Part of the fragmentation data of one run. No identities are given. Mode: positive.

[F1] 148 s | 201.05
[56.9662, 9%]
[57.0349, 11%]
[61.0298, 10%]
[69.0351, 100%]
[71.0871, 4%]
[73.0299, 8%]
[81.0351, 8%]
[83.0509, 21%]
[85.0302, 26%]
[86.0983, 9%]
[97.0300, 8%]
[98.9771, 46%]
[99.0457, 10%]
[104.1088, 72%]
[110.9768, 7%]
[111.0459, 12%]
[129.0567, 8%]
[143.1086, 77%]
[147.0674, 13%]
[156.9857, 16%]
[158.9991, 4%]
[184.0656, 65%]

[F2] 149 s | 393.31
[69.0351, 18%]
[70.0668, 86%]
[72.0826, 37%]
[84.0460, 17%]
[84.0824, 6%]
[85.0301, 18%]
[86.0981, 58%]
[98.9770, 22%]
[104.0545, 5%]
[104.1088, 100%]
[116.0726, 6%]
[120.0827, 65%]
[136.0776, 23%]
[136.9331, 9%]
[139.0108, 5%]
[149.0257, 7%]
[154.9431, 6%]
[184.0658, 44%]
[192.9604, 6%]
[210.9701, 8%]
[214.9762, 5%]
[233.1674, 16%]

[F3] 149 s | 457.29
[60.0824, 7%]
[70.0669, 100%]
[72.0826, 31%]
[84.0462, 73%]
[84.0826, 8%]
[85.0302, 8%]
[86.0982, 89%]
[91.0560, 17%]
[97.0301, 9%]
[102.0566, 8%]
[104.1088, 78%]
[116.0727, 16%]
[119.0510, 7%]
[120.0830, 31%]
[130.0520, 17%]
[136.0776, 98%]
[137.0479, 6%]
[141.1042, 7%]
[148.0626, 37%]
[184.0658, 35%]
[184.0925, 16%]
[200.1418, 10%]

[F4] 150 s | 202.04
[56.9664, 13%]
[57.0349, 6%]
[60.0823, 7%]
[61.0298, 6%]
[69.0352, 19%]
[70.0668, 6%]
[71.0871, 8%]
[73.0302, 3%]
[85.0301, 6%]
[86.0982, 10%]
[98.9772, 41%]
[104.1088, 67%]
[110.9774, 8%]
[112.9927, 6%]
[124.9927, 6%]
[131.0038, 6%]
[143.1086, 100%]
[156.9862, 6%]
[158.9984, 3%]
[161.0145, 3%]
[184.0654, 39%]
[185.0694, 2%]

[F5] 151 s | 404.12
[89.9777, 5%]
[104.0488, 3%]
[109.0176, 3%]
[138.9804, 3%]
[139.0258, 3%]
[149.0468, 100%]
[150.0469, 25%]
[151.0261, 57%]
[151.0437, 10%]
[152.0258, 7%]
[153.0230, 5%]
[167.0576, 7%]
[169.0371, 6%]
[194.0151, 4%]
[222.0216, 5%]
[326.0076, 4%]
[360.2421, 25%]
[361.2432, 32%]
[362.2410, 13%]

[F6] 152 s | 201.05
[55.0557, 4%]
[57.0350, 4%]
[61.0300, 5%]
[69.0352, 100%]
[70.0383, 5%]
[72.8793, 4%]
[73.0299, 4%]
[83.0507, 18%]
[85.0301, 22%]
[98.9772, 32%]
[99.0456, 14%]
[104.1088, 60%]
[106.9490, 4%]
[111.0457, 15%]
[112.9923, 5%]
[129.0563, 7%]
[143.1087, 14%]
[147.0670, 8%]
[156.9855, 7%]
[158.9986, 6%]
[165.0779, 8%]
[184.0658, 58%]

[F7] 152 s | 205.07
[60.0262, 4%]
[72.8794, 4%]
[85.0302, 10%]
[113.8740, 5%]
[118.0668, 58%]
[132.0827, 10%]
[138.0568, 8%]
[144.0829, 21%]
[146.0619, 100%]
[159.0926, 6%]
[170.0630, 5%]
[188.0727, 80%]
[205.0710, 43%]

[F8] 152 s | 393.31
[69.0352, 46%]
[70.0667, 55%]
[72.0826, 35%]
[84.0460, 30%]
[84.0827, 7%]
[85.0300, 26%]
[86.0981, 78%]
[98.9771, 26%]
[104.1088, 100%]
[120.0825, 70%]
[136.0779, 22%]
[136.9333, 21%]
[147.0669, 8%]
[149.0252, 11%]
[149.0466, 12%]
[150.0286, 9%]
[154.9440, 20%]
[184.0659, 42%]
[201.1257, 10%]
[210.9708, 12%]
[216.0915, 23%]
[221.0370, 10%]

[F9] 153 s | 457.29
[69.0351, 6%]
[70.0668, 63%]
[72.0824, 11%]
[84.0463, 44%]
[85.0302, 10%]
[86.0981, 86%]
[91.0560, 7%]
[97.0304, 7%]
[98.9772, 9%]
[104.1088, 100%]
[112.0524, 7%]
[116.0722, 11%]
[120.0829, 11%]
[130.0513, 17%]
[136.0771, 73%]
[148.0628, 22%]
[181.0990, 9%]
[184.0659, 25%]
[184.0925, 7%]
[200.1422, 12%]
[379.2152, 7%]
[455.4866, 9%]

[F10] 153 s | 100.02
[55.0558, 60%]
[57.0351, 7%]
[58.0667, 8%]
[69.0352, 100%]
[70.0384, 13%]
[71.0510, 30%]
[72.8800, 9%]
[79.0563, 11%]
[81.0715, 26%]
[83.0510, 16%]
[83.0871, 17%]
[91.0258, 7%]

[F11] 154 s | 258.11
[60.0823, 9%]
[86.0983, 18%]
[104.1088, 100%]
[105.1124, 2%]
[125.0018, 16%]
[184.0762, 5%]
[258.1135, 11%]

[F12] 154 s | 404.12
[53.0448, 2%]
[65.0332, 2%]
[72.8784, 3%]
[89.9724, 3%]
[104.1091, 2%]
[124.9286, 2%]
[128.0065, 3%]
[146.1267, 3%]
[149.0468, 100%]
[150.0463, 32%]
[151.0263, 40%]
[151.0442, 12%]
[152.0267, 12%]
[153.0224, 3%]
[154.1910, 3%]
[167.0581, 6%]
[169.0374, 4%]
[245.7354, 3%]
[360.2407, 40%]
[361.2424, 34%]
[362.2421, 15%]

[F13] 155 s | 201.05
[54.9311, 3%]
[56.9663, 7%]
[57.0350, 6%]
[61.0299, 8%]
[69.0352, 100%]
[71.0507, 5%]
[81.0353, 6%]
[83.0506, 10%]
[85.0300, 19%]
[87.0458, 6%]
[89.9767, 4%]
[98.9772, 32%]
[99.0457, 6%]
[104.1088, 53%]
[111.0460, 9%]
[113.8755, 6%]
[129.0565, 4%]
[147.0673, 18%]
[156.9858, 6%]
[158.8267, 4%]
[184.0661, 50%]

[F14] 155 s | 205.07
[72.8805, 5%]
[84.0462, 5%]
[85.0302, 31%]
[86.0982, 7%]
[96.0462, 5%]
[113.8763, 5%]
[118.0670, 55%]
[126.0567, 7%]
[132.0832, 9%]
[138.0565, 27%]
[143.0746, 4%]
[144.0665, 4%]
[144.0825, 31%]
[146.0620, 100%]
[147.0652, 4%]
[149.0255, 7%]
[159.0939, 9%]
[164.9693, 4%]
[170.0627, 8%]
[188.0728, 77%]
[194.2053, 4%]
[205.0711, 48%]

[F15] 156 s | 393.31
[69.0352, 64%]
[69.0715, 10%]
[70.0667, 21%]
[85.0300, 35%]
[86.0982, 100%]
[98.9770, 47%]
[104.1088, 81%]
[120.0827, 75%]
[136.9327, 11%]
[147.0673, 18%]
[149.0253, 10%]
[149.0467, 9%]
[154.9434, 10%]
[167.0726, 10%]
[183.0887, 10%]
[184.0659, 41%]
[199.1836, 11%]
[201.1253, 35%]
[216.0904, 59%]
[233.1676, 9%]
[240.0914, 30%]
[300.1118, 8%]

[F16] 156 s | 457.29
[60.0823, 9%]
[69.0350, 9%]
[70.0667, 40%]
[72.0823, 28%]
[72.8787, 7%]
[84.0462, 41%]
[85.0301, 13%]
[86.0981, 90%]
[89.9762, 6%]
[97.0304, 7%]
[98.9768, 24%]
[102.0569, 6%]
[104.1087, 100%]
[112.0522, 10%]
[113.8735, 7%]
[116.0725, 8%]
[130.0520, 13%]
[136.0776, 24%]
[148.0620, 9%]
[184.0658, 14%]
[245.1891, 7%]
[369.0812, 7%]

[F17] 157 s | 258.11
[60.0823, 14%]
[86.0980, 20%]
[98.9857, 3%]
[104.1087, 100%]
[125.0017, 24%]
[184.0758, 5%]
[258.1139, 10%]

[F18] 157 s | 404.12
[65.0444, 3%]
[113.8759, 3%]
[149.0468, 100%]
[150.0468, 27%]
[151.0258, 26%]
[151.0439, 14%]
[152.0260, 5%]
[153.0238, 3%]
[167.0580, 13%]
[168.0587, 5%]
[221.8154, 4%]
[254.9692, 3%]
[266.9507, 3%]
[354.7239, 3%]
[360.2400, 30%]
[361.2422, 42%]
[362.2419, 18%]

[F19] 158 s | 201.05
[56.9662, 11%]
[57.0349, 13%]
[61.0298, 11%]
[67.0559, 4%]
[69.0351, 100%]
[70.0383, 4%]
[71.0507, 4%]
[73.0299, 4%]
[81.0352, 4%]
[83.0509, 17%]
[85.0300, 17%]
[98.9770, 43%]
[99.0456, 12%]
[104.1086, 47%]
[110.9775, 4%]
[111.0459, 12%]
[129.0567, 12%]
[147.0668, 16%]
[156.9859, 11%]
[158.9982, 5%]
[165.0779, 5%]
[184.0659, 43%]

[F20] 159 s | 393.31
[56.9664, 12%]
[61.0299, 8%]
[69.0351, 57%]
[70.0667, 12%]
[83.0510, 9%]
[84.0461, 9%]
[85.0299, 37%]
[86.0982, 71%]
[98.9770, 49%]
[104.1088, 100%]
[120.0822, 39%]
[136.9332, 13%]
[149.0253, 31%]
[149.0464, 17%]
[150.0289, 8%]
[154.9440, 12%]
[184.0652, 40%]
[201.1262, 32%]
[216.0901, 48%]
[240.0919, 13%]
[300.1132, 22%]
[375.0410, 10%]

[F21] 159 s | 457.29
[69.0350, 6%]
[70.0668, 6%]
[72.0825, 9%]
[75.0277, 12%]
[83.9330, 5%]
[84.0460, 11%]
[85.0302, 11%]
[86.0981, 31%]
[98.9772, 21%]
[104.1088, 100%]
[112.0521, 12%]
[113.8760, 7%]
[148.0619, 5%]
[174.9153, 6%]
[184.0668, 12%]
[334.9309, 7%]

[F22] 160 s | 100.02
[53.0400, 11%]
[55.0194, 12%]
[55.0558, 79%]
[56.0509, 27%]
[57.0350, 6%]
[58.0666, 9%]
[59.0506, 26%]
[69.0351, 100%]
[70.0383, 7%]
[71.0508, 35%]
[71.9699, 4%]
[72.0822, 4%]
[73.0301, 9%]
[79.0559, 11%]
[81.0717, 39%]
[82.0669, 6%]
[83.0152, 7%]
[83.0509, 56%]
[83.0872, 36%]

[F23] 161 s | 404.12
[72.8812, 3%]
[73.0482, 3%]
[103.1180, 2%]
[113.8793, 2%]
[149.0467, 100%]
[150.0466, 25%]
[151.0261, 57%]
[151.0431, 16%]
[152.0257, 16%]
[153.0233, 5%]
[167.0580, 5%]
[168.0582, 2%]
[169.0370, 10%]
[170.0372, 3%]
[177.9987, 2%]
[360.2399, 31%]
[361.2429, 36%]
[362.2397, 13%]

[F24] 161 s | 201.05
[56.9663, 6%]
[57.0350, 6%]
[61.0300, 7%]
[67.0556, 4%]
[69.0352, 100%]
[70.0384, 4%]
[73.0301, 6%]
[83.0509, 18%]
[85.0303, 23%]
[87.0459, 5%]
[98.9771, 49%]
[99.0460, 6%]
[104.1088, 28%]
[110.9776, 4%]
[111.0457, 8%]
[112.9926, 5%]
[129.0563, 6%]
[147.0675, 8%]
[156.9856, 7%]
[158.9991, 5%]
[165.0776, 6%]
[184.0656, 25%]

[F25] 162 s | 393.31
[56.9662, 9%]
[61.0299, 11%]
[69.0352, 84%]
[70.0666, 26%]
[81.0352, 11%]
[85.0302, 47%]
[86.0981, 15%]
[97.0301, 11%]
[98.9770, 67%]
[104.1088, 100%]
[113.8742, 9%]
[136.9331, 13%]
[149.0258, 34%]
[149.0468, 16%]
[154.9434, 12%]
[165.0775, 12%]
[183.0889, 13%]
[184.0664, 37%]
[216.0910, 34%]
[221.0359, 13%]
[240.0901, 10%]
[319.0115, 8%]

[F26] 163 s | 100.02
[53.0400, 12%]
[55.0193, 10%]
[55.0559, 90%]
[56.0510, 8%]
[58.0667, 11%]
[59.0508, 11%]
[69.0352, 100%]
[71.0508, 17%]
[72.8798, 8%]
[73.0301, 13%]
[81.0715, 35%]
[83.0511, 56%]
[83.0873, 38%]
[89.9760, 7%]
[93.9531, 6%]
[96.8722, 6%]

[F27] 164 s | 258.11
[60.0823, 5%]
[86.0983, 18%]
[104.1087, 100%]
[125.0016, 18%]
[134.9075, 2%]
[149.0951, 2%]
[207.0893, 2%]
[258.1131, 19%]

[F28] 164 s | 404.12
[66.0270, 3%]
[72.8797, 5%]
[84.9715, 3%]
[89.9740, 4%]
[94.1176, 3%]
[149.0468, 100%]
[150.0467, 29%]
[151.0259, 41%]
[151.0434, 12%]
[152.0275, 7%]
[153.0245, 4%]
[167.0574, 5%]
[169.0359, 4%]
[192.2478, 4%]
[272.7513, 4%]
[278.0226, 4%]
[336.2772, 4%]
[360.2420, 19%]
[361.2443, 22%]
[362.2445, 5%]

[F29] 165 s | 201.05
[57.0351, 11%]
[61.0299, 7%]
[69.0351, 100%]
[83.0508, 11%]
[85.0302, 15%]
[89.9683, 6%]
[89.9734, 6%]
[96.1208, 6%]
[98.9772, 42%]
[99.0459, 6%]
[104.1091, 27%]
[109.0301, 7%]
[111.0460, 8%]
[129.0568, 12%]
[137.1514, 7%]
[147.0676, 14%]
[172.9811, 8%]
[184.0668, 31%]

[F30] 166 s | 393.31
[56.9663, 18%]
[57.0350, 11%]
[69.0352, 100%]
[84.0461, 11%]
[85.0301, 42%]
[97.0301, 9%]
[98.9770, 57%]
[99.0459, 11%]
[104.1086, 61%]
[129.0198, 11%]
[136.9324, 9%]
[147.0672, 39%]
[149.0252, 26%]
[149.0468, 14%]
[150.0288, 16%]
[158.9991, 10%]
[165.0777, 28%]
[183.0895, 28%]
[184.0663, 40%]
[216.0909, 16%]
[363.9045, 9%]
[375.0340, 10%]

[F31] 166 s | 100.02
[53.0401, 13%]
[55.0557, 88%]
[57.9747, 14%]
[69.0350, 100%]
[71.0508, 27%]
[72.8801, 16%]
[81.0715, 73%]
[83.0510, 30%]
[83.0872, 35%]
[89.9770, 16%]

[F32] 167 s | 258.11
[60.0822, 5%]
[62.9532, 3%]
[66.8828, 2%]
[68.0233, 2%]
[72.8790, 3%]
[86.0981, 16%]
[89.9747, 3%]
[104.1087, 100%]
[113.1399, 3%]
[113.8763, 3%]
[125.0015, 5%]
[184.0758, 6%]
[242.1544, 3%]
[258.1134, 19%]

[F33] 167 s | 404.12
[56.9739, 3%]
[65.0099, 4%]
[65.0137, 3%]
[113.8528, 4%]
[124.0399, 4%]
[149.0469, 100%]
[150.0462, 28%]
[151.0261, 57%]
[151.0439, 18%]
[152.0263, 17%]
[153.0232, 8%]
[167.0571, 14%]
[169.0373, 6%]
[236.9898, 4%]
[314.8354, 4%]
[353.9213, 6%]
[360.2418, 17%]
[361.2442, 26%]
[362.2448, 7%]
[371.1048, 5%]

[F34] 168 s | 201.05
[56.9664, 8%]
[57.0351, 7%]
[61.0299, 6%]
[67.0556, 4%]
[69.0352, 100%]
[71.0508, 4%]
[73.0301, 5%]
[83.0508, 23%]
[85.0301, 27%]
[87.0460, 5%]
[94.8904, 4%]
[97.0305, 3%]
[98.9772, 39%]
[99.0459, 7%]
[104.1088, 28%]
[111.0458, 7%]
[126.9385, 4%]
[129.0563, 5%]
[147.0676, 22%]
[156.9863, 19%]
[165.0784, 6%]
[184.0661, 28%]

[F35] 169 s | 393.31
[56.9663, 12%]
[69.0352, 100%]
[70.0666, 6%]
[72.8797, 7%]
[83.0508, 26%]
[85.0301, 33%]
[98.9771, 33%]
[104.1089, 40%]
[129.0201, 11%]
[129.0567, 11%]
[143.0035, 6%]
[147.0672, 29%]
[149.0255, 30%]
[150.0288, 9%]
[161.0139, 7%]
[165.0783, 21%]
[170.9664, 7%]
[183.0893, 27%]
[184.0667, 40%]
[216.0921, 7%]
[219.0214, 8%]
[360.2445, 6%]

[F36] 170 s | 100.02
[53.0400, 14%]
[55.0194, 13%]
[55.0557, 100%]
[57.0349, 13%]
[59.0507, 20%]
[69.0350, 100%]
[71.0508, 25%]
[79.9167, 11%]
[81.0716, 82%]
[83.0508, 82%]
[83.0873, 79%]
[89.9748, 20%]

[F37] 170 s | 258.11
[60.0823, 5%]
[86.0981, 14%]
[98.9858, 2%]
[104.1088, 100%]
[125.0019, 17%]
[184.0761, 5%]
[258.1122, 22%]

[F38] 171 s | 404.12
[149.0468, 100%]
[150.0465, 32%]
[151.0262, 42%]
[151.0439, 16%]
[152.0257, 12%]
[153.0226, 6%]
[167.0576, 10%]
[168.0579, 4%]
[169.0368, 8%]
[360.2411, 20%]
[361.2430, 24%]
[362.2412, 9%]

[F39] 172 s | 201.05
[55.0557, 4%]
[56.9663, 13%]
[57.0350, 10%]
[61.0300, 11%]
[69.0352, 100%]
[71.0507, 4%]
[81.0353, 5%]
[81.0714, 4%]
[82.9487, 5%]
[83.0508, 21%]
[85.0301, 19%]
[87.0459, 5%]
[88.0773, 5%]
[98.9771, 33%]
[99.0461, 11%]
[104.1088, 25%]
[111.0460, 12%]
[129.0569, 5%]
[147.0672, 12%]
[156.9862, 15%]
[165.0780, 5%]
[184.0662, 21%]

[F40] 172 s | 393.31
[56.9664, 23%]
[57.0349, 7%]
[69.0352, 100%]
[72.8783, 8%]
[73.0300, 8%]
[83.0509, 14%]
[84.0459, 6%]
[85.0301, 31%]
[89.9750, 8%]
[98.9768, 45%]
[99.0458, 9%]
[104.1087, 45%]
[124.9928, 7%]
[129.0203, 12%]
[129.0567, 13%]
[147.0671, 31%]
[149.0258, 25%]
[150.0291, 13%]
[165.0786, 9%]
[183.0890, 27%]
[184.0661, 47%]
[193.9926, 6%]

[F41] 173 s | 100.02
[53.0400, 8%]
[55.0193, 8%]
[55.0558, 100%]
[56.9663, 7%]
[58.0666, 10%]
[59.0506, 11%]
[64.9405, 7%]
[69.0350, 37%]
[71.0508, 13%]
[74.9418, 6%]
[79.0559, 10%]
[81.0715, 42%]
[83.0507, 71%]
[83.0873, 57%]
[86.8784, 8%]
[89.9755, 13%]

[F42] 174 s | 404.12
[86.0072, 2%]
[89.9767, 2%]
[149.0470, 100%]
[150.0467, 26%]
[151.0260, 40%]
[151.0435, 16%]
[152.0267, 12%]
[153.0233, 9%]
[167.0578, 4%]
[169.0368, 4%]
[175.0457, 3%]
[183.0072, 2%]
[360.2415, 22%]
[361.2422, 31%]
[362.2413, 9%]

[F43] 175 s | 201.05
[55.0557, 4%]
[56.9662, 9%]
[57.0349, 11%]
[61.0298, 11%]
[67.0557, 4%]
[69.0351, 100%]
[69.0715, 4%]
[70.0384, 5%]
[73.0301, 5%]
[83.0509, 17%]
[85.0300, 20%]
[87.0456, 5%]
[98.9769, 28%]
[99.0456, 10%]
[104.1087, 25%]
[108.9647, 5%]
[111.0458, 10%]
[147.0669, 15%]
[156.9857, 21%]
[158.9980, 5%]
[165.0784, 5%]
[184.0659, 28%]

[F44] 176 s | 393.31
[56.9663, 27%]
[69.0351, 100%]
[70.0668, 7%]
[72.9389, 10%]
[83.0508, 8%]
[84.0462, 10%]
[85.0303, 15%]
[89.0979, 7%]
[98.9771, 30%]
[104.1088, 36%]
[111.0461, 8%]
[113.8741, 9%]
[129.0202, 8%]
[132.9597, 9%]
[147.0673, 31%]
[149.0253, 36%]
[158.9978, 8%]
[165.0784, 25%]
[183.0883, 12%]
[184.0659, 46%]
[201.0139, 9%]
[383.7823, 7%]

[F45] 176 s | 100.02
[53.0398, 5%]
[55.0194, 13%]
[55.0559, 100%]
[58.0666, 9%]
[59.0506, 15%]
[69.0352, 55%]
[71.0507, 16%]
[79.0559, 12%]
[81.0714, 66%]
[82.0749, 10%]
[83.0508, 58%]
[83.0872, 52%]
[89.9750, 10%]

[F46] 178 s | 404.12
[113.8758, 4%]
[131.8773, 3%]
[149.0469, 100%]
[150.0465, 29%]
[151.0261, 40%]
[151.0442, 16%]
[152.0263, 6%]
[153.0233, 6%]
[166.0742, 3%]
[167.0579, 12%]
[169.0368, 4%]
[259.9317, 3%]
[272.9300, 3%]
[360.2411, 23%]
[361.2436, 24%]
[362.2393, 5%]

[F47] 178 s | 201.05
[55.0558, 5%]
[57.0350, 10%]
[61.0300, 9%]
[69.0352, 100%]
[71.0508, 5%]
[81.0353, 5%]
[81.0715, 9%]
[83.0509, 18%]
[85.0301, 22%]
[98.9770, 26%]
[99.0460, 12%]
[104.1088, 25%]
[108.9646, 5%]
[111.0463, 14%]
[124.9595, 5%]
[129.0565, 5%]
[147.0670, 14%]
[152.9552, 8%]
[156.9859, 23%]
[158.9991, 9%]
[165.0790, 5%]
[184.0664, 23%]

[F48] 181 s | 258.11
[52.0345, 4%]
[60.0823, 7%]
[63.0772, 4%]
[64.0110, 4%]
[70.9272, 5%]
[81.0896, 5%]
[86.0981, 13%]
[89.9772, 5%]
[104.1088, 100%]
[108.9802, 6%]
[113.8696, 7%]
[113.8768, 8%]
[123.0128, 6%]
[125.0016, 6%]
[125.0297, 6%]
[138.8165, 7%]
[147.8118, 6%]
[162.9858, 6%]
[194.9258, 6%]
[251.8664, 8%]
[252.9029, 6%]

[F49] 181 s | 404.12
[72.8814, 2%]
[149.0469, 100%]
[150.0466, 34%]
[151.0261, 56%]
[151.0439, 16%]
[152.0267, 14%]
[153.0234, 4%]
[167.0578, 15%]
[169.0376, 5%]
[307.3664, 3%]
[360.2414, 41%]
[361.2434, 41%]
[362.2424, 12%]

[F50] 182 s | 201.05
[55.0558, 6%]
[56.9664, 6%]
[57.0350, 15%]
[61.0301, 6%]
[69.0352, 100%]
[72.8783, 6%]
[81.0352, 8%]
[81.0716, 7%]
[83.0509, 22%]
[85.0301, 22%]
[98.9771, 35%]
[99.0461, 8%]
[104.1090, 21%]
[108.9643, 5%]
[111.0460, 9%]
[124.9592, 5%]
[129.0568, 8%]
[147.0674, 17%]
[152.9552, 6%]
[156.9856, 39%]
[165.0788, 6%]
[184.0669, 19%]

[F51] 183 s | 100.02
[55.0559, 100%]
[58.0668, 6%]
[59.0506, 14%]
[69.0350, 35%]
[71.0507, 8%]
[72.8800, 8%]
[79.0557, 8%]
[81.0716, 54%]
[83.0508, 57%]
[83.0873, 50%]

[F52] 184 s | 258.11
[60.0825, 11%]
[86.0983, 23%]
[98.9860, 3%]
[104.1088, 100%]
[125.0019, 21%]
[184.0760, 7%]
[258.1134, 8%]

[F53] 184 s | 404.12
[72.8810, 3%]
[72.9745, 2%]
[89.9742, 4%]
[99.9380, 3%]
[138.8946, 4%]
[149.0468, 100%]
[150.0469, 26%]
[151.0259, 43%]
[151.0443, 14%]
[152.0266, 15%]
[153.0232, 5%]
[154.8061, 3%]
[167.0575, 7%]
[168.0598, 3%]
[169.0374, 7%]
[193.9894, 3%]
[196.9627, 3%]
[207.8135, 3%]
[257.8380, 3%]
[360.2413, 54%]
[361.2425, 45%]
[362.2426, 16%]

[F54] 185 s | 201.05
[56.9663, 22%]
[57.0351, 13%]
[57.0713, 10%]
[61.0299, 8%]
[67.0558, 10%]
[69.0353, 100%]
[69.0715, 11%]
[71.0507, 8%]
[83.0508, 31%]
[85.0300, 29%]
[88.0773, 12%]
[95.0873, 9%]
[98.9772, 58%]
[104.1088, 14%]
[111.0458, 9%]
[124.9596, 10%]
[129.0568, 9%]
[138.9748, 9%]
[147.0673, 12%]
[156.9864, 51%]
[172.9812, 12%]
[184.0660, 25%]

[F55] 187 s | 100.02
[53.0401, 7%]
[55.0193, 4%]
[55.0559, 100%]
[56.0510, 2%]
[56.9663, 5%]
[57.0350, 8%]
[58.0667, 15%]
[59.0506, 21%]
[69.0351, 29%]
[70.0383, 4%]
[71.0509, 27%]
[72.0542, 3%]
[72.0828, 3%]
[72.8785, 3%]
[79.0560, 22%]
[81.0716, 69%]
[82.0750, 7%]
[83.0509, 73%]
[83.0873, 57%]
[94.0691, 3%]

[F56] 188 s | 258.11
[60.0824, 11%]
[86.0981, 21%]
[104.1087, 100%]
[125.0016, 22%]
[184.0749, 6%]
[258.1129, 21%]

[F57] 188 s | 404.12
[75.0278, 2%]
[113.8761, 2%]
[149.0468, 100%]
[150.0466, 37%]
[151.0262, 43%]
[151.0431, 17%]
[152.0256, 14%]
[153.0233, 11%]
[167.0581, 13%]
[168.0584, 3%]
[169.0373, 7%]
[170.0370, 2%]
[331.3563, 2%]
[345.8528, 2%]
[360.2411, 26%]
[361.2438, 38%]
[362.2428, 15%]

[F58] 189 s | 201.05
[55.0557, 15%]
[56.9664, 25%]
[57.0351, 15%]
[57.0714, 14%]
[69.0352, 100%]
[69.0715, 9%]
[73.0300, 14%]
[81.0716, 9%]
[83.0509, 23%]
[85.0302, 24%]
[88.0773, 19%]
[97.0302, 15%]
[98.9772, 61%]
[104.1089, 19%]
[108.9645, 18%]
[124.9592, 16%]
[147.0674, 17%]
[152.9549, 14%]
[156.9858, 70%]
[158.9989, 8%]
[172.9814, 14%]
[184.0671, 24%]

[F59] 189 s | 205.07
[56.9662, 5%]
[57.0712, 7%]
[60.0825, 7%]
[66.0617, 5%]
[67.0195, 7%]
[69.0356, 5%]
[79.0197, 7%]
[85.0302, 70%]
[95.0146, 10%]
[98.9771, 8%]
[113.0249, 8%]
[116.9559, 5%]
[121.0301, 5%]
[123.0096, 39%]
[141.0202, 50%]
[142.0227, 6%]
[149.0257, 71%]
[188.0733, 11%]
[197.0650, 5%]
[205.0709, 100%]

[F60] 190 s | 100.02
[55.0194, 7%]
[55.0559, 100%]
[56.9665, 6%]
[59.0507, 14%]
[69.0350, 37%]
[71.0508, 15%]
[79.0558, 14%]
[81.0716, 65%]
[82.0749, 13%]
[83.0509, 89%]
[83.0872, 72%]
[89.9729, 9%]

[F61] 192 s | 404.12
[73.0485, 2%]
[113.8731, 2%]
[149.0468, 100%]
[150.0468, 35%]
[151.0261, 45%]
[151.0432, 19%]
[152.0262, 13%]
[153.0223, 10%]
[167.0578, 10%]
[168.0585, 3%]
[169.0374, 7%]
[360.2416, 31%]
[361.2432, 35%]
[362.2404, 14%]

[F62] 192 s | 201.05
[56.9664, 11%]
[57.0350, 11%]
[67.0558, 8%]
[69.0351, 100%]
[69.0714, 8%]
[75.0277, 8%]
[81.0718, 9%]
[82.9489, 11%]
[83.0508, 10%]
[85.0301, 29%]
[88.0773, 10%]
[98.9770, 49%]
[99.0458, 7%]
[104.1091, 12%]
[108.9643, 10%]
[111.0460, 7%]
[113.8722, 12%]
[138.9753, 7%]
[147.0672, 13%]
[156.9856, 45%]
[172.9805, 8%]
[184.0659, 7%]

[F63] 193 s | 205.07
[50.0651, 6%]
[56.9662, 14%]
[57.0714, 8%]
[67.0193, 9%]
[79.0194, 12%]
[85.0302, 100%]
[95.0143, 14%]
[113.8756, 9%]
[123.0092, 69%]
[141.0199, 79%]
[146.0617, 16%]
[149.0253, 83%]
[151.0042, 9%]
[188.0731, 8%]
[205.0710, 74%]

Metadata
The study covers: Bacteria, Fungi
Acquired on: Q Exactive Plus
Study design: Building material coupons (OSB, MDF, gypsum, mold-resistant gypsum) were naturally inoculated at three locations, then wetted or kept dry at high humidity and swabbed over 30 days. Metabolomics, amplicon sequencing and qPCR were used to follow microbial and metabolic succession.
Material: building material coupon swab
Setting: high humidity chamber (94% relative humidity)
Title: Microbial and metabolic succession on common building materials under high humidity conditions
